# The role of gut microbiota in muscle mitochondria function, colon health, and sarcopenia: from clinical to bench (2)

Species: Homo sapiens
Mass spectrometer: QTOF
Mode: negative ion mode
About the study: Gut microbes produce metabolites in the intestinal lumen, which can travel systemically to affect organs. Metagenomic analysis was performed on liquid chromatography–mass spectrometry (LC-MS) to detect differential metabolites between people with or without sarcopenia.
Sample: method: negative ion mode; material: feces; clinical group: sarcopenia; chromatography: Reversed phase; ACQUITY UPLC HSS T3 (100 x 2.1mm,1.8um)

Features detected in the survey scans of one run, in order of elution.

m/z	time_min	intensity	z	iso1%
534.280	8.70	7.4e2	-	-
60.988	8.70	3.3e2	-	-
212.910	8.70	3.2e2	-	-
446.139	8.71	3.5e2	-	-
560.218	8.71	7.3e2	-	-
201.025	8.73	5.6e2	-	-
497.292	8.76	4.3e2	-	-
101.925	8.76	3.5e2	-	-
535.308	8.76	3.3e2	-	-
554.344	8.77	1.1e3	1	33
530.299	8.77	5.1e2	-	-
480.308	8.77	3.4e2	-	-
448.282	8.77	2.7e2	-	-
307.203	8.78	9.4e2	-	-
557.318	8.78	9.0e2	-	-
323.221	8.78	6.5e2	-	-
279.233	8.78	5.8e2	-	-
612.258	8.78	4.9e2	-	-
353.230	8.78	4.4e2	-	-
356.204	8.78	4.2e2	-	-
479.336	8.78	3.7e2	-	-
478.292	8.79	8.6e2	-	-
212.910	8.79	2.7e2	-	-
257.819	8.79	2.7e2	-	-
481.261	8.80	5.1e2	-	-
211.947	8.80	3.5e2	-	-
500.912	8.80	3.1e2	-	-
295.227	8.81	3.2e2	-	-
172.884	8.81	3.3e2	-	-
467.245	8.82	5.0e2	-	-
225.926	8.83	8.0e2	-	-
170.887	8.85	3.8e2	-	-
195.933	8.86	3.5e2	-	-
119.947	8.86	3.3e2	-	-
219.845	8.86	3.3e2	-	-
477.145	8.86	1.1e3	-	-
555.171	8.87	5.7e2	-	-
192.958	8.87	3.7e2	-	-
983.991	8.87	3.7e2	-	-
556.180	8.88	4.0e2	-	-
576.162	8.88	3.2e2	-	-
540.222	8.89	7.7e2	-	-
498.147	8.89	6.2e2	-	-
60.988	8.91	2.8e2	-	-
241.793	8.93	5.1e2	-	-
243.791	8.93	2.7e2	-	-
281.247	8.94	3.5e2	-	-
199.902	8.95	3.1e2	-	-
114.949	8.96	3.6e2	-	-
197.155	8.97	3.6e2	-	-
143.991	8.97	3.3e2	-	-
241.181	8.98	1.0e3	-	-
578.217	8.98	8.2e2	1	31
563.270	8.98	4.6e2	-	-
983.989	9.01	3.4e2	-	-
255.196	9.01	4.8e2	-	-
249.963	9.01	2.4e2	-	-
521.259	9.02	6.9e2	-	-
204.971	9.02	3.4e2	-	-
770.861	9.03	3.4e2	-	-
536.206	9.04	1.1e3	-	-
429.296	9.05	5.3e2	-	-
566.217	9.06	2.5e2	-	-
199.902	9.12	3.5e2	-	-
535.272	9.12	3.4e2	-	-
195.933	9.15	2.3e2	-	-
82.954	9.16	4.2e2	-	-
345.264	9.16	4.1e2	-	-
211.170	9.16	3.9e2	-	-
194.989	9.16	3.1e2	-	-
141.017	9.18	1.0e3	-	-
197.962	9.18	6.2e2	-	-
102.923	9.18	3.3e2	-	-
101.925	9.19	4.1e2	-	-
143.991	9.19	3.7e2	-	-
119.947	9.19	3.5e2	-	-
341.224	9.21	8.4e2	-	-
211.946	9.21	5.0e2	-	-
160.936	9.21	4.4e2	-	-
170.888	9.21	4.1e2	-	-
343.221	9.21	3.7e2	-	-
210.949	9.21	3.2e2	-	-
241.793	9.21	4.8e2	-	-
524.298	9.21	2.7e2	-	-
333.219	9.23	6.7e2	-	-
466.292	9.24	1.1e3	-	-
482.250	9.24	5.2e2	-	-
101.002	9.25	6.1e2	-	-
457.292	9.26	7.1e2	-	-
226.977	9.26	3.4e2	-	-
138.019	9.26	3.2e2	-	-
82.954	9.26	2.7e2	-	-
435.310	9.27	5.9e2	-	-
284.931	9.27	4.6e2	-	-
460.266	9.28	8.2e2	-	-
345.264	9.28	7.5e2	-	-
321.219	9.28	6.0e2	-	-
612.892	9.28	2.3e2	-	-
204.970	9.29	3.3e2	-	-
562.222	9.30	4.2e2	-	-
983.988	9.30	3.1e2	-	-
197.906	9.34	4.4e2	-	-
218.877	9.34	3.0e2	-	-
568.360	9.35	1.0e3	-	-
571.334	9.35	9.7e2	-	-
626.274	9.35	6.0e2	-	-
544.315	9.35	4.5e2	-	-
194.989	9.35	3.1e2	-	-
471.346	9.36	4.3e2	-	-
269.211	9.36	4.2e2	-	-
160.936	9.40	3.1e2	-	-
82.954	9.40	3.1e2	-	-
536.312	9.42	2.6e2	-	-
373.274	9.44	4.4e2	-	-
243.195	9.45	4.3e2	-	-
295.227	9.48	8.8e2	-	-
211.170	9.48	4.9e2	-	-
482.250	9.51	3.3e2	-	-
194.989	9.51	2.5e2	-	-
201.906	9.52	6.5e2	-	-
154.944	9.53	4.1e2	-	-
256.845	9.53	3.3e2	-	-
271.227	9.57	9.0e2	-	-
119.947	9.59	3.6e2	-	-
143.991	9.59	2.7e2	-	-
283.227	9.60	8.1e2	-	-
331.188	9.63	7.5e2	-	-
334.163	9.63	5.2e2	-	-
255.791	9.63	3.4e2	-	-
227.201	9.65	4.9e2	-	-
612.893	9.65	3.5e2	-	-
359.279	9.69	7.6e2	-	-
335.234	9.70	3.7e2	-	-
253.794	9.70	5.2e2	-	-
248.901	9.71	3.1e2	-	-
786.838	9.71	2.8e2	-	-
379.314	9.72	3.3e2	-	-
236.817	9.72	2.6e2	-	-
97.931	9.73	6.4e2	-	-
433.247	9.74	5.2e2	-	-
376.262	9.75	1.1e3	-	-
555.298	9.75	6.4e2	-	-
460.266	9.75	1.2e3	1	34
515.205	9.75	4.3e2	-	-
500.912	9.75	3.7e2	-	-
138.890	9.77	4.6e2	-	-
457.291	9.78	5.1e2	-	-
101.002	9.79	3.3e2	-	-
174.967	9.80	3.1e2	-	-
219.978	9.80	2.5e2	-	-
227.201	9.80	4.2e2	-	-
347.279	9.81	8.0e2	-	-
119.947	9.81	3.6e2	-	-
323.235	9.82	4.9e2	-	-
141.016	9.82	4.5e2	-	-
480.308	9.82	4.1e2	-	-
103.977	9.84	8.7e2	-	-
249.963	9.84	3.6e2	-	-
435.232	9.84	4.5e2	-	-
621.505	9.85	8.5e2	1	35
399.183	9.85	3.9e2	-	-
153.868	9.86	1.1e3	-	-
357.217	9.86	7.1e2	-	-
155.865	9.86	6.2e2	-	-
439.175	9.86	4.1e2	-	-
225.185	9.87	9.6e2	-	-
265.147	9.89	2.9e2	-	-
59.015	9.89	4.4e2	-	-
311.168	9.89	2.8e2	-	-
101.002	9.89	2.7e2	-	-
455.276	9.90	3.6e2	-	-
347.279	9.91	3.4e2	-	-
458.250	9.92	4.4e2	-	-
409.250	9.93	1.0e3	-	-
227.201	9.97	6.0e2	-	-
311.168	9.97	3.0e2	-	-
786.839	9.99	2.4e2	-	-
199.850	10.01	4.4e2	-	-
101.001	10.03	2.6e2	-	-
257.211	10.04	4.5e2	-	-
297.152	10.04	3.6e2	-	-
541.317	10.04	3.3e2	-	-
119.947	10.05	2.7e2	-	-
265.147	10.07	8.1e2	-	-
382.219	10.09	1.1e3	-	-
770.861	10.09	3.6e2	-	-
379.245	10.09	8.5e2	-	-
433.216	10.09	2.7e2	-	-
213.186	10.12	8.3e2	-	-
114.989	10.12	3.1e2	-	-
481.297	10.12	2.9e2	-	-
256.845	10.13	3.4e2	-	-
249.962	10.15	3.0e2	-	-
612.893	10.15	2.9e2	-	-
351.230	10.20	8.2e2	-	-
241.217	10.20	3.0e2	-	-
59.015	10.21	4.4e2	-	-
251.200	10.22	9.8e2	-	-
375.274	10.22	9.4e2	-	-
101.925	10.24	3.2e2	-	-
